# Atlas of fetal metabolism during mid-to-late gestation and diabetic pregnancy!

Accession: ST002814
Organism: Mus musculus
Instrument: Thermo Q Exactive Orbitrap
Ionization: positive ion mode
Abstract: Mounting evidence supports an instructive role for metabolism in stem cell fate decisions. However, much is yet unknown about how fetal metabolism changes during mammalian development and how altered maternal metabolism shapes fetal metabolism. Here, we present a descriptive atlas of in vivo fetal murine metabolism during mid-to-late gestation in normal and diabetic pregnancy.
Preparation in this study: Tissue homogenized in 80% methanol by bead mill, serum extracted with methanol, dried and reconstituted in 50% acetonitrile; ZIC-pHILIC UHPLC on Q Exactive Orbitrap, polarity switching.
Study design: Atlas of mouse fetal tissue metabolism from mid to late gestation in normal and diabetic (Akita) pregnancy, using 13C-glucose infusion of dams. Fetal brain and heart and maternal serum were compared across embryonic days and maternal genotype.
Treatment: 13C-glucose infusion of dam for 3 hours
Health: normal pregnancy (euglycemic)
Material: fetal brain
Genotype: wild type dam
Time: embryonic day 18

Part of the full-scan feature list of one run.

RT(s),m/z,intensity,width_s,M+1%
812,233.0975,8.6e3,17,-
812,223.9848,7.5e3,274,-
812,180.9032,7.5e3,154,-
812,186.9109,7.2e3,156,-
812,202.1430,7.1e3,336,-
812,288.2516,5.8e3,41,-
812,78.9559,5.8e3,137,-
812,330.2002,5.7e3,291,-
812,183.1372,5.1e3,41,-
812,108.0807,4.4e3,31,-
815,190.1308,4.3e4,28,-
815,144.1124,3.0e4,24,-
815,212.1151,2.7e4,17,-
815,220.9240,2.0e4,170,-
815,400.2210,1.9e4,21,-
815,96.9573,1.1e4,308,-
815,252.1288,7.2e3,14,-
815,157.0794,7.0e3,143,-
815,221.0730,5.6e3,42,-
819,163.0320,2.2e4,301,-
819,212.1179,1.6e4,31,-
819,222.9198,1.2e4,291,-
819,193.0008,9.0e3,181,-
819,189.1476,7.5e3,182,-
819,454.8670,5.7e3,17,-
819,260.0092,5.1e3,20,-
822,218.1854,8.2e3,49,-
822,239.9310,8.0e3,239,-
822,140.0205,5.8e3,247,-
822,216.1585,5.8e3,264,-
822,118.0902,5.8e3,74,-
822,148.0790,5.5e3,67,-
822,100.0393,5.3e3,84,-
822,213.1837,5.3e3,28,-
822,218.1095,5.2e3,17,-
826,189.1073,1.3e4,31,-
826,134.0805,6.2e3,178,-
826,171.1196,5.6e3,199,-
826,118.0816,5.4e3,274,-
826,314.1774,4.4e3,60,-
829,118.0496,6.1e3,42,-
829,172.1687,5.8e3,220,-
829,174.1481,4.6e3,32,-
833,262.8867,8.5e4,28,-
833,274.9578,7.7e4,28,-
833,284.8685,4.8e4,28,-
833,279.9132,4.3e4,28,-
833,306.8504,1.6e4,28,-
833,325.8945,1.2e4,28,-
833,320.9266,8.2e3,28,-
833,325.8825,6.4e3,21,-
833,186.1844,5.4e3,21,-
833,253.1460,5.0e3,28,-
833,170.1281,4.7e3,17,-
836,360.9043,9.5e3,21,-
836,473.9738,9.1e3,21,-
836,366.9086,8.7e3,21,-
836,300.8421,6.8e3,17,-
836,344.9268,6.8e3,21,-
836,201.1226,6.4e3,305,-
836,146.1168,5.9e3,250,-
836,83.0606,5.2e3,130,-
836,213.1225,5.0e3,49,-
840,469.0181,1.0e4,21,-
840,278.8605,6.3e3,21,-
843,621.5665,6.7e3,21,-
843,104.0821,6.0e3,168,-
843,220.1317,5.4e3,87,-
843,188.9568,5.2e3,53,-
843,322.9085,5.1e3,35,-
843,415.2085,4.8e3,35,-
847,212.0511,1.2e4,63,-
847,227.1990,4.2e3,21,-
847,76.0396,4.0e3,25,-
850,270.1795,7.5e3,254,-
850,342.2001,7.3e3,151,-
850,236.1113,5.9e3,144,-
850,315.1476,4.8e3,25,-
854,400.8936,1.8e4,25,-
854,468.8559,6.3e3,21,-
854,176.9607,5.7e3,70,-
854,184.1325,5.6e3,70,-
854,204.1587,5.2e3,49,-
854,249.1947,5.0e3,49,-
854,474.8689,4.1e3,18,-
857,337.8970,1.5e5,25,-
857,354.9235,1.1e5,25,-
857,342.8525,4.4e4,25,-
857,359.8788,4.0e4,25,-
857,364.8343,3.7e4,25,-
857,405.8479,1.2e4,25,-
857,386.8158,1.1e4,25,-
857,416.8698,4.6e3,14,-
864,244.9320,4.5e3,49,-
868,251.0531,5.7e3,140,-
872,104.0591,5.9e3,116,-
872,353.2048,5.4e3,67,-
872,106.9714,5.1e3,70,-
872,81.0450,4.1e3,14,-
872,174.1480,4.0e3,21,-
875,138.0655,4.6e3,49,-
875,377.9238,4.2e3,46,-
878,212.1200,1.1e4,49,-
878,241.0844,5.8e3,196,-
878,166.0490,4.8e3,25,-
878,221.0728,4.5e3,46,-
878,185.0760,4.5e3,14,-
878,213.0635,4.4e3,35,-
882,274.0554,2.3e4,290,-
882,137.9797,5.5e3,189,-
882,286.1997,4.6e3,88,-
882,194.0973,4.2e3,56,-
886,275.0894,2.6e4,276,-
886,212.0532,1.1e4,25,-
886,225.0191,6.6e3,226,-
886,91.0539,5.9e3,105,-
886,219.9881,4.8e3,67,-
886,124.0432,4.6e3,38,-
886,113.0595,4.5e3,84,-
886,249.1949,4.4e3,39,-
889,261.1195,3.2e4,322,-
889,434.8895,2.3e4,28,-
889,497.8848,1.0e4,21,-
889,203.0518,9.7e3,209,-
889,417.8627,9.5e3,28,-
889,710.2173,8.4e3,92,-
889,439.8453,7.3e3,14,-
889,292.9064,4.5e3,42,-
893,212.1761,3.1e4,21,-
893,118.0498,5.1e3,46,-
893,190.9564,5.0e3,35,-
893,272.2569,4.5e3,60,-
893,128.0814,4.1e3,49,-
896,215.1564,4.0e3,21,-
900,212.1254,5.5e4,70,-
900,621.5657,6.0e3,31,-
900,103.0865,5.2e3,134,-
900,255.2304,5.1e3,74,-
900,394.1868,4.4e3,70,-
903,190.1430,5.4e3,277,-
903,226.1066,4.8e3,39,-
907,141.0502,5.4e4,337,-
907,212.0707,1.4e4,32,-
907,84.0446,4.6e3,21,-
907,182.1167,4.5e3,56,-
910,212.0649,2.0e4,53,-
910,221.0222,5.1e3,133,-
910,314.0475,4.7e3,127,-
914,212.0583,5.2e4,46,-
914,300.2003,4.7e3,81,-
917,212.0610,6.3e4,182,-
917,124.0034,7.2e3,288,-
917,179.0096,4.4e3,42,-
921,209.0679,2.8e4,257,-
921,212.0138,2.1e4,46,-
921,197.1525,5.4e3,101,-
921,252.0475,5.2e3,133,-
921,122.0960,4.8e3,32,-
921,124.0433,4.5e3,21,-
924,193.0939,5.2e4,278,-
924,212.0111,2.9e4,35,-
924,223.9789,6.5e3,139,-
924,174.1481,5.9e3,180,-
924,171.0874,5.2e3,85,-
924,240.9967,4.5e3,88,-
928,340.0269,8.3e3,291,-
928,201.1115,7.5e3,316,-
928,144.0423,6.5e3,225,-
928,370.2314,6.3e3,197,-
928,110.0711,5.4e3,39,-
928,288.2515,5.2e3,105,-
928,100.0393,4.9e3,35,-
928,183.0970,4.6e3,32,-
931,212.1044,4.3e4,28,-
931,212.1743,2.2e4,21,-
931,331.9424,5.5e3,181,-
935,142.0512,6.1e3,274,-
935,220.9183,4.9e3,35,-
935,220.1317,4.5e3,57,-
935,198.0064,4.3e3,74,-
938,212.1767,4.2e4,46,-
938,288.1940,4.1e3,39,-
942,103.1229,6.5e3,284,-
945,437.9224,8.1e3,170,-
945,277.0934,7.2e3,247,-
945,211.8473,5.8e3,144,-
945,205.1174,5.3e3,46,-
949,212.1289,5.3e4,32,-
949,212.1042,4.5e4,111,-
949,244.2255,6.2e3,278,-
949,118.0903,5.6e3,56,-
949,134.0442,4.4e3,17,-
952,143.0478,8.4e3,301,-
952,177.0851,4.4e3,28,-
956,437.8964,7.2e3,194,-
956,172.1090,4.2e3,67,-
956,306.1794,4.1e3,28,-
959,198.0000,3.7e4,243,-
959,452.8783,8.9e3,208,-
959,164.0909,8.0e3,308,-
